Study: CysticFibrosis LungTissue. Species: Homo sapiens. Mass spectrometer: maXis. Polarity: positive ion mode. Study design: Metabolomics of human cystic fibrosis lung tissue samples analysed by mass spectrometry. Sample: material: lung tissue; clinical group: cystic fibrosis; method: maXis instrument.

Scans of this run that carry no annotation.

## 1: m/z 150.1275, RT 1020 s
big peaks (above 30% of base peak): 150.129
mid-size peaks (10-30%): 120.078 134.098 134.942 135.102
small peaks (below 10%): 121.089 136.107 137.977

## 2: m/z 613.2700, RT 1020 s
big peaks (above 30% of base peak): 437.235 438.242 613.269
mid-size peaks (10-30%): 439.246 610.294
small peaks (below 10%): 234.126 314.187 335.203 341.203 383.130 483.460 509.331 512.252 523.699 539.232 551.606 557.289 565.443 608.346 609.081 609.562 610.353

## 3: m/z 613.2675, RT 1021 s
big peaks (above 30% of base peak): 437.237 613.268
mid-size peaks (10-30%): 438.241
small peaks (below 10%): 439.237

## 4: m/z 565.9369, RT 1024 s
big peaks (above 30% of base peak): 565.935
mid-size peaks (10-30%): 104.050 129.099 147.116 201.084 213.087 215.141 226.116 258.136 262.140 353.223 409.210 518.827
small peaks (below 10%): 141.112 244.121 427.196 466.200 507.464 533.208 542.429 547.618 564.085

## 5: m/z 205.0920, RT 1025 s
big peaks (above 30% of base peak): 205.091
mid-size peaks (10-30%): 183.078 189.039
small peaks (below 10%): 98.975 122.043 138.963 139.050 145.015 146.965 148.061 156.968 161.064 163.028 163.971 164.926 166.956 172.965 173.888 175.947 183.931 184.969 186.056

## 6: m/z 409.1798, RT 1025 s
big peaks (above 30% of base peak): 409.183
mid-size peaks (10-30%): 360.380 368.864
small peaks (below 10%): 175.928 191.102 195.063 214.909 237.021 293.861 297.896 319.679 328.714 329.880 337.105 337.128 346.111 350.400 350.873 372.410 375.374 383.862 393.190

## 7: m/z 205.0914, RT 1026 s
big peaks (above 30% of base peak): 205.091
mid-size peaks (10-30%): 183.076
small peaks (below 10%): 67.927 90.964 100.993 117.037 139.050 142.929 143.986 145.020 154.958 156.976 161.064 163.026 166.956 176.073 181.044 183.950 189.039 191.944 192.962 200.945

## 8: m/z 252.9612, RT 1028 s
big peaks (above 30% of base peak): 216.938 234.949
mid-size peaks (10-30%): 136.075 155.978 195.910 198.929 200.927 208.106 213.925 214.917 221.923 230.935 235.952 239.936 248.933
small peaks (below 10%): 158.929 181.052 194.903 196.907 199.074 210.938 226.938

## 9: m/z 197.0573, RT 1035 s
big peaks (above 30% of base peak): 156.970 168.054 197.056
mid-size peaks (10-30%): 106.995 120.953 126.042 138.064 138.959 139.053 139.959 140.961 146.040 156.995 157.948 157.999 159.051 174.975 175.982 179.987 194.909 195.085
small peaks (below 10%): 119.046

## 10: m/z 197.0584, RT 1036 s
big peaks (above 30% of base peak): 168.056 197.058
mid-size peaks (10-30%): 138.961 139.053 146.041 156.971 159.048 174.977 195.090
small peaks (below 10%): 117.039 120.954 126.044 138.066 145.013 147.045 152.948 158.002 163.026 170.962 179.989 184.964 194.910

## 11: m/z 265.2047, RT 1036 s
big peaks (above 30% of base peak): 244.181 265.206
mid-size peaks (10-30%): 116.070 120.080 235.175 248.095
small peaks (below 10%): 50.019 146.956 148.122 180.940 198.158 202.942 207.164 215.174 218.939 221.924 234.958 245.078 245.960 251.090 256.207 257.109

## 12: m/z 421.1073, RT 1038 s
big peaks (above 30% of base peak): 421.108
mid-size peaks (10-30%): 166.088 275.051 297.088 323.114 333.843 360.877
small peaks (below 10%): 155.153 164.188 186.994 279.081 290.913 320.331 326.215 333.400 357.813 362.018 362.177 371.867 380.202 387.814 405.481

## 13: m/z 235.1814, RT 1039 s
big peaks (above 30% of base peak): 235.182
small peaks (below 10%): 169.938 180.918 181.048 185.031 189.044 192.060 195.084 198.890 198.927 201.944 202.953 203.038 204.944 212.923 213.086 213.929 216.943 217.944 218.948 225.033 226.038

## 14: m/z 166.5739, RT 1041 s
big peaks (above 30% of base peak): 106.966 124.974 125.987 133.978 135.108 137.970 138.983 143.989 148.049 152.001 155.056 155.958 158.068 161.957 164.074 164.145
mid-size peaks (10-30%): 134.979 136.061 142.981

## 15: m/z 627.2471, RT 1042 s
big peaks (above 30% of base peak): 451.214 627.246
mid-size peaks (10-30%): 228.137 393.210 452.228
small peaks (below 10%): 310.914 412.177 419.847 424.310 453.214 457.794 467.145 482.821 501.762 546.610 555.478 565.725 566.709 571.044 572.588 585.078 625.304

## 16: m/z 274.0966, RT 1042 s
big peaks (above 30% of base peak): 198.932 216.940 234.952
mid-size peaks (10-30%): 235.952 252.966 257.971
small peaks (below 10%): 167.941 180.949 190.947 194.079 196.907 199.928 214.917 216.086 217.945 227.916 234.896 239.961 243.904 260.901 261.951 265.081

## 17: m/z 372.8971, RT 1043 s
big peaks (above 30% of base peak): 130.056 148.059 225.121 245.075 245.117 288.152 318.878 319.137 332.132 333.135 336.882 354.884 372.896
mid-size peaks (10-30%): 235.051 243.144 255.189 271.058 299.340 301.880 311.898 334.391 334.904

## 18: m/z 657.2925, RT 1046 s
big peaks (above 30% of base peak): 481.262
mid-size peaks (10-30%): 482.268 657.294
small peaks (below 10%): 143.115 225.178 243.139 269.081 374.192 415.667 472.241 480.460 483.257 521.330 528.010 536.362 542.744 546.387 550.106 551.464 565.503 617.963 653.204

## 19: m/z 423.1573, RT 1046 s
big peaks (above 30% of base peak): 423.154
mid-size peaks (10-30%): 233.063 291.114
small peaks (below 10%): 132.079 145.015 207.051 277.097 278.940 293.779 315.276 330.380 333.860 344.154 365.156 365.916 368.877 369.133 374.358 412.152 420.485 421.094 421.161

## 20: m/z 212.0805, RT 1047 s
big peaks (above 30% of base peak): 133.980 172.973 212.081
mid-size peaks (10-30%): 115.969 125.985 139.054 142.987 161.062 182.940 183.079 184.961 191.942 193.949 194.902 200.946
small peaks (below 10%): 120.973 124.974 155.928 164.917 173.930 181.920 190.973

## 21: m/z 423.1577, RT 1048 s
big peaks (above 30% of base peak): 423.160
mid-size peaks (10-30%): 233.070
small peaks (below 10%): 159.035 163.029 189.045 190.053 203.058 207.056 221.070 247.089 251.082 277.098 290.906 291.115 292.112 297.848 321.124 322.121 335.145 365.150 366.152 421.174

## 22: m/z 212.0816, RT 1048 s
big peaks (above 30% of base peak): 133.980 183.079 212.080
mid-size peaks (10-30%): 124.974 139.051 142.983 145.017 157.942 161.065 163.964
small peaks (below 10%): 115.968 125.988 126.043 134.942 145.951 167.959 172.970 184.957 186.969 189.046 190.066 194.911

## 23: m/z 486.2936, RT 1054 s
big peaks (above 30% of base peak): 300.190 428.851
mid-size peaks (10-30%): 141.099 314.855 389.867 392.833 410.847 429.850 446.864 464.878 465.871
small peaks (below 10%): 159.113 301.192 306.830 332.869 350.868 356.198 382.343 405.152 411.840 445.140 484.710

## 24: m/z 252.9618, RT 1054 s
big peaks (above 30% of base peak): 216.941 230.934 234.952
mid-size peaks (10-30%): 158.927 163.962 172.970 176.930 186.926 198.928 200.935 213.922 214.918 217.940 222.924 231.932 239.940 252.960
small peaks (below 10%): 231.050 232.924 235.951 236.950 248.936

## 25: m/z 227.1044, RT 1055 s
big peaks (above 30% of base peak): 166.961 174.986 184.972 227.104
mid-size peaks (10-30%): 100.989 120.951 126.046 138.964 145.014 156.972 161.062 163.026 173.928 182.938 185.967 186.973 187.024 191.942 200.948 207.055 207.987 214.958

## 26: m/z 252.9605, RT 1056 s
big peaks (above 30% of base peak): 198.931 216.942 234.951
mid-size peaks (10-30%): 163.963 172.971 173.935 194.911 203.909 214.920 221.932 230.931 235.949 236.944 239.935 248.958
small peaks (below 10%): 149.905 182.937 184.946 210.929 212.946 213.925 218.937

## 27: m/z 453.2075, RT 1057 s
big peaks (above 30% of base peak): 453.210
mid-size peaks (10-30%): 414.860
small peaks (below 10%): 297.888 319.889 328.379 338.819 354.831 357.176 357.882 362.842 370.048 373.850 394.843 398.839 399.938 400.148 410.823 416.856 419.849 429.839 432.878 435.912

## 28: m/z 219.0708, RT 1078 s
big peaks (above 30% of base peak): 190.066 219.071
mid-size peaks (10-30%): 139.053 146.040 161.065 168.053 196.064
small peaks (below 10%): 97.025 113.038 115.011 120.140 126.044 132.029 132.047 145.018 163.028 165.951 180.951 181.062 193.932 198.958 200.928

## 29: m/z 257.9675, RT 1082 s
big peaks (above 30% of base peak): 198.927 216.940 234.953
mid-size peaks (10-30%): 158.930 199.927 200.924 208.932 230.933 232.929 232.956 236.955 247.047 252.956 257.966
small peaks (below 10%): 140.933 184.917 194.912 212.915 214.921 235.943 249.059 253.971

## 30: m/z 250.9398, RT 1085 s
big peaks (above 30% of base peak): 216.942 234.952
mid-size peaks (10-30%): 156.974 164.926 182.936 198.929 200.949 230.928 235.953
small peaks (below 10%): 127.942 145.953 148.914 156.916 158.924 172.968 180.921 194.908 209.952 212.922 217.935 232.927 248.946

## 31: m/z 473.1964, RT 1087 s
big peaks (above 30% of base peak): 473.196
mid-size peaks (10-30%): 371.173 471.180
small peaks (below 10%): 225.886 262.125 273.861 303.351 323.098 332.036 336.927 354.133 368.868 378.107 386.332 394.855 408.143 442.245 448.320 449.826 450.154 458.839 470.207

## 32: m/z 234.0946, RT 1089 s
big peaks (above 30% of base peak): 234.094
mid-size peaks (10-30%): 139.050 161.065 183.077 189.046 198.931 205.089 216.943
small peaks (below 10%): 104.030 126.045 143.003 145.018 148.056 152.061 173.937 174.072 189.006 190.068 200.948 204.931 207.055 217.939

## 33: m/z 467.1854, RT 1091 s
big peaks (above 30% of base peak): 467.184
mid-size peaks (10-30%): 145.019 189.043 207.056 233.069 251.081 259.086 277.096 321.122 365.150 409.176
small peaks (below 10%): 203.058 221.068 234.076 247.088 255.103 278.109 350.867 366.148 379.168 410.835 446.854

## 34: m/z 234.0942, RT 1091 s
big peaks (above 30% of base peak): 234.095
mid-size peaks (10-30%): 126.044 139.052 145.018 161.065 183.077 189.044 198.930 205.091 207.057
small peaks (below 10%): 100.992 104.032 152.058 158.931 163.029 191.938 196.085 200.937 204.930 212.083 216.938 231.931

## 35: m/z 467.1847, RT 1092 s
big peaks (above 30% of base peak): 467.183
mid-size peaks (10-30%): 163.027 189.041 233.068 251.080
small peaks (below 10%): 181.035 207.058 247.082 252.076 265.099 276.907 277.093 283.023 291.109 329.891 333.875 359.868 365.143 392.828 409.168 410.839 446.847

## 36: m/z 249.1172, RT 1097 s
big peaks (above 30% of base peak): 249.118
mid-size peaks (10-30%): 139.051 145.015 161.063 183.078 189.043 227.106 233.071
small peaks (below 10%): 100.992 126.044 154.956 163.027 174.069 185.925 190.932 191.944 200.945 205.090 207.054 208.065 214.914 230.932

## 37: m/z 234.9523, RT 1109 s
big peaks (above 30% of base peak): 216.941 234.950
mid-size peaks (10-30%): 134.940 138.960 146.914 168.971 169.934 170.968 180.924 191.940 198.931 199.925 200.947 202.957 212.912 213.054 213.937
small peaks (below 10%): 164.933 182.931 193.952 196.948 232.932

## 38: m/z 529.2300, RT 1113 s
big peaks (above 30% of base peak): 120.080 529.234
mid-size peaks (10-30%): 159.090 166.085 186.090 207.111 249.122 253.118 254.120 277.118 278.119 346.137 364.155 511.201
small peaks (below 10%): 121.088 167.126 204.103 235.106 443.827 465.810 512.231 526.245

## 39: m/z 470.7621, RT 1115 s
big peaks (above 30% of base peak): 120.081
mid-size peaks (10-30%): 121.083 130.086 154.032 181.100 233.169 248.155 261.159 282.145 349.209 400.197 426.495 428.844 446.264
small peaks (below 10%): 152.012 171.116 230.158 244.129 382.888 384.169 446.857 468.702

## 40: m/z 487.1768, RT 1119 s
big peaks (above 30% of base peak): 429.171 487.179
mid-size peaks (10-30%): 332.874 392.822 410.848 428.854 430.178 446.866 464.880
small peaks (below 10%): 103.050 136.083 314.855 315.857 350.873 368.886 374.826 394.823 416.935 429.853 436.146 448.860 459.333

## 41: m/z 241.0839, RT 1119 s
big peaks (above 30% of base peak): 241.084
mid-size peaks (10-30%): 139.054 146.044 161.065 168.055 181.063 190.069 193.950 203.076 212.079 218.081 219.967 221.924
small peaks (below 10%): 117.033 126.042 154.025 154.058 176.930 183.967 184.936 188.970 220.956

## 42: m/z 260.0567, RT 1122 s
big peaks (above 30% of base peak): 234.950 260.058
mid-size peaks (10-30%): 157.077 198.926 216.941 230.930 235.950 257.967
small peaks (below 10%): 126.002 133.022 142.986 145.006 158.068 170.009 192.029 194.923 202.953 203.029 203.071 224.915 230.764 244.935

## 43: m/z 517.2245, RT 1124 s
big peaks (above 30% of base peak): 517.223
small peaks (below 10%): 120.078 129.109 158.103 170.069 201.122 233.144 302.143 321.906 323.055 329.148 336.832 370.090 387.194 392.896 402.168 402.475 405.853 418.457 453.339 457.817 515.200

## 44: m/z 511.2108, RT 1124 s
big peaks (above 30% of base peak): 511.211
mid-size peaks (10-30%): 233.069 259.106 277.100 415.263 458.808 509.153
small peaks (below 10%): 189.037 217.083 247.099 286.152 365.153 374.812 441.831 446.847 447.238 448.349 455.831 484.583 484.793 492.834 498.947

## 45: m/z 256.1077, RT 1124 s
big peaks (above 30% of base peak): 256.108
mid-size peaks (10-30%): 139.051 183.078 198.929 205.093 212.918 216.943 234.949
small peaks (below 10%): 145.017 152.060 158.925 161.065 174.070 189.043 203.917 214.915 222.939 225.092 227.100 232.932 233.067 235.951

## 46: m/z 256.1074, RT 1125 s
big peaks (above 30% of base peak): 256.107
mid-size peaks (10-30%): 139.047 161.065 205.091 227.097 234.948
small peaks (below 10%): 117.041 145.017 146.040 163.029 174.075 181.068 183.079 198.927 203.075 212.922 216.934 223.040 225.090 233.070 248.947 252.947

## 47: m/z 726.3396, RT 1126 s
big peaks (above 30% of base peak): 129.102 726.335
mid-size peaks (10-30%): 226.120 240.136 244.128 258.134 294.184 544.213 585.264
small peaks (below 10%): 227.062 231.116 277.147 415.166 500.284 524.718 527.787 535.001 566.795 577.112 602.284 710.938 717.284

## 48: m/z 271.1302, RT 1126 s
big peaks (above 30% of base peak): 271.131
mid-size peaks (10-30%): 189.044 227.108 233.074 249.116
small peaks (below 10%): 145.021 152.053 154.070 156.883 158.928 161.063 190.067 192.038 193.938 196.079 205.095 212.925 218.093 230.929 231.922 239.092 269.104

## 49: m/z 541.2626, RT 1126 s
big peaks (above 30% of base peak): 541.260
mid-size peaks (10-30%): 332.873 410.844 446.864 464.870 482.877 498.572 508.003 527.997
small peaks (below 10%): 185.101 262.125 263.140 368.872 374.824 405.288 428.853 457.250 465.862 499.600 501.178 503.777 507.486

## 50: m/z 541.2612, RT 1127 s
big peaks (above 30% of base peak): 541.262
mid-size peaks (10-30%): 215.055 410.851 428.847 446.863 464.867 498.486
small peaks (below 10%): 204.090 233.065 314.851 368.885 374.829 392.827 410.825 428.913 442.930 455.318 465.877 493.729 498.086 512.008 521.507

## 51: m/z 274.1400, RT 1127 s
big peaks (above 30% of base peak): 198.931 216.943 234.952 257.970
mid-size peaks (10-30%): 180.950 212.913 214.920 252.962 272.132
small peaks (below 10%): 163.023 189.047 192.036 199.925 207.057 209.957 213.891 217.939 223.088 233.067 250.119 252.913 269.911

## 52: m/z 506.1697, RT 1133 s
big peaks (above 30% of base peak): 181.033 223.078 506.174
mid-size peaks (10-30%): 120.016 133.084 159.093 179.114 182.037 183.028 190.097 191.107 225.076 241.090 312.122 313.129 330.136 331.142 350.364 358.208 430.815 504.319
small peaks (below 10%): 120.078

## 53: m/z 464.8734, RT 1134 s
big peaks (above 30% of base peak): 160.048 407.192 447.879
mid-size peaks (10-30%): 109.117 129.076 183.156 217.063 262.869 319.098 330.007 352.895 365.928 368.888 373.332 374.420 374.823 376.165 392.345 392.830 407.840 446.863 448.854

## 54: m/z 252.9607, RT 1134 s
big peaks (above 30% of base peak): 216.940 234.952
mid-size peaks (10-30%): 194.912 198.931 208.919 212.920 214.919 230.932 235.943 236.950 252.960
small peaks (below 10%): 133.910 141.015 193.949 199.925 202.967 203.078 209.948 218.945 227.952 231.944 232.930

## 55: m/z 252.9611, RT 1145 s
big peaks (above 30% of base peak): 198.930 216.941 234.951
mid-size peaks (10-30%): 158.930 167.912 208.918 221.927 232.923 239.932 252.964
small peaks (below 10%): 156.971 163.913 163.956 176.011 176.941 181.928 191.078 195.907 200.905 205.921 214.915 236.938

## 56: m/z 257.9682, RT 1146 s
big peaks (above 30% of base peak): 198.928 216.941 234.951
mid-size peaks (10-30%): 124.972 158.930 163.964 171.012 176.947 194.915 198.051 204.924 214.918 218.937 224.938 230.930 232.930 235.947 236.953 252.948
small peaks (below 10%): 152.970 170.961 250.929

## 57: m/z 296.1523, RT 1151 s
big peaks (above 30% of base peak): 296.152
mid-size peaks (10-30%): 214.916 232.931 294.140
small peaks (below 10%): 158.925 186.924 204.937 220.888 232.896 234.898 240.953 244.898 250.939 251.961 254.926 258.959 261.914 269.907 273.059 278.907 284.071 293.135

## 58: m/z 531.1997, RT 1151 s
big peaks (above 30% of base peak): 473.197 531.204
mid-size peaks (10-30%): 428.847 458.804 462.905 463.247 468.083 472.794 474.212 488.803 507.819
small peaks (below 10%): 115.054 147.117 392.058 421.436 430.212 446.386 457.459 475.804 492.835 506.823 515.140

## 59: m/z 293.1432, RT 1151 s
big peaks (above 30% of base peak): 293.144
small peaks (below 10%): 84.098 174.067 174.088 186.922 190.946 207.049 224.925 233.071 234.933 236.906 251.077 251.898 259.022 262.132 267.327 268.902 269.923 276.921 284.920 287.928 289.895

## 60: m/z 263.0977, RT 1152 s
big peaks (above 30% of base peak): 263.098
mid-size peaks (10-30%): 139.053 146.043 161.066 181.063 203.073 225.090 244.937 261.118
small peaks (below 10%): 142.044 155.046 159.055 170.072 190.069 198.965 200.930 201.963 216.938 222.932 234.100 234.944 240.094
